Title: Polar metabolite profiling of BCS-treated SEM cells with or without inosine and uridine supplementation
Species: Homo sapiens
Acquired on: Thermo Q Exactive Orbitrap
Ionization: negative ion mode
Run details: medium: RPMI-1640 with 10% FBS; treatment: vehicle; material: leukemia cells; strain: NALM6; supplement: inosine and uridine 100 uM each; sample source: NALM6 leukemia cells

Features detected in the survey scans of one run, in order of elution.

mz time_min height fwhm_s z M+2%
346.051 2.27 4.3e5 10 - -
348.037 2.27 3.3e5 14 - -
135.972 2.27 2.4e5 28 - -
153.947 2.27 2.2e5 14 - -
214.146 2.29 1.7e6 8 - -
379.198 2.29 5.4e5 10 - -
256.156 2.29 3.8e5 10 - -
157.088 2.29 3.5e5 14 - -
115.078 2.31 1.3e6 11 - -
241.145 2.31 8.2e5 6 - -
209.010 2.31 4.3e5 6 - -
135.031 2.33 1.6e6 6 - -
515.981 2.33 6.6e5 12 - -
243.160 2.33 3.8e5 16 - -
213.150 2.33 3.4e5 9 - -
849.611 2.33 3.3e5 43 - -
530.035 2.33 3.2e5 14 - -
183.103 2.33 3.0e5 13 - -
257.140 2.33 2.0e5 32 - -
173.119 2.35 5.5e5 11 - -
202.109 2.35 4.3e5 10 - -
423.043 2.35 3.4e5 21 - -
133.013 2.35 2.3e5 20 - -
94.995 2.35 2.3e5 8 - -
201.114 2.35 2.1e5 26 - -
187.098 2.35 1.9e5 24 - -
153.032 2.35 1.8e5 20 - -
206.005 2.37 8.9e5 12 - -
365.994 2.37 5.2e5 12 - -
153.994 2.37 4.8e5 13 - -
422.770 2.37 4.1e5 10 - -
153.024 2.37 3.6e5 10 - -
110.026 2.37 3.5e5 18 - -
764.211 2.37 2.2e5 12 - -
394.978 2.37 1.9e5 8 - -
279.992 2.39 1.4e6 12 1 -
149.037 2.39 7.0e5 10 - -
176.036 2.39 4.4e5 10 - -
844.576 2.39 3.0e5 15 - -
748.531 2.39 2.8e5 11 - -
166.016 2.39 2.3e5 10 - -
164.019 2.39 2.1e5 12 - -
125.989 2.41 1.1e6 12 - -
237.052 2.41 9.6e5 10 - -
121.042 2.41 9.5e5 13 - -
623.981 2.41 8.5e5 8 1 -
109.042 2.41 8.0e5 5 - -
141.984 2.41 7.2e5 10 - -
378.974 2.41 6.4e5 7 - -
560.993 2.41 5.9e5 8 1 -
126.997 2.41 5.7e5 10 - -
99.009 2.41 4.4e5 37 - -
78.225 2.41 4.1e5 7 - -
136.042 2.41 3.8e5 26 - -
200.130 2.41 3.4e5 16 - -
199.983 2.41 3.0e5 13 - -
207.013 2.41 2.8e5 10 - -
106.996 2.41 2.7e5 17 - -
78.224 2.41 2.4e5 8 - -
214.001 2.41 1.9e5 8 - -
163.078 2.41 1.9e5 36 - -
199.976 2.43 1.8e6 10 - -
518.051 2.43 3.2e5 7 - -
165.021 2.43 2.3e5 10 - -
806.596 2.43 2.2e5 10 - -
165.068 2.45 1.0e6 21 - -
201.973 2.45 7.9e5 9 - -
127.986 2.45 3.8e5 10 - -
143.981 2.45 2.8e5 12 - -
95.980 2.45 2.5e5 12 - -
121.001 2.47 1.2e6 12 - -
503.981 2.47 4.3e5 13 - -
197.013 2.47 3.1e5 12 - -
169.088 2.47 2.3e5 15 - -
227.129 2.47 2.0e5 21 - -
159.104 2.47 1.9e5 21 - -
185.119 2.47 1.6e5 15 - -
128.994 2.47 1.5e5 5 - -
149.999 2.48 3.8e5 14 - -
177.032 2.48 3.3e5 28 - -
269.131 2.48 3.0e5 25 - -
179.057 2.48 2.6e5 27 - -
346.050 2.48 1.9e5 17 - -
213.965 2.50 1.5e6 9 1 -
192.068 2.50 5.1e5 14 - -
137.026 2.50 3.6e5 12 - -
187.062 2.50 3.4e5 14 - -
195.004 2.50 2.0e5 27 - -
334.095 2.50 1.5e5 7 - -
243.124 2.50 1.5e5 9 - -
170.977 2.50 1.2e5 8 - -
195.013 2.50 1.1e5 13 - -
185.083 2.52 3.2e5 22 - -
183.996 2.52 2.0e5 13 - -
121.078 2.52 1.7e5 9 - -
85.029 2.52 1.6e5 14 - -
479.022 2.52 1.3e5 13 - -
154.088 2.52 8.0e4 9 - -
647.990 2.54 1.6e6 32 - -
364.060 2.54 5.5e5 15 - -
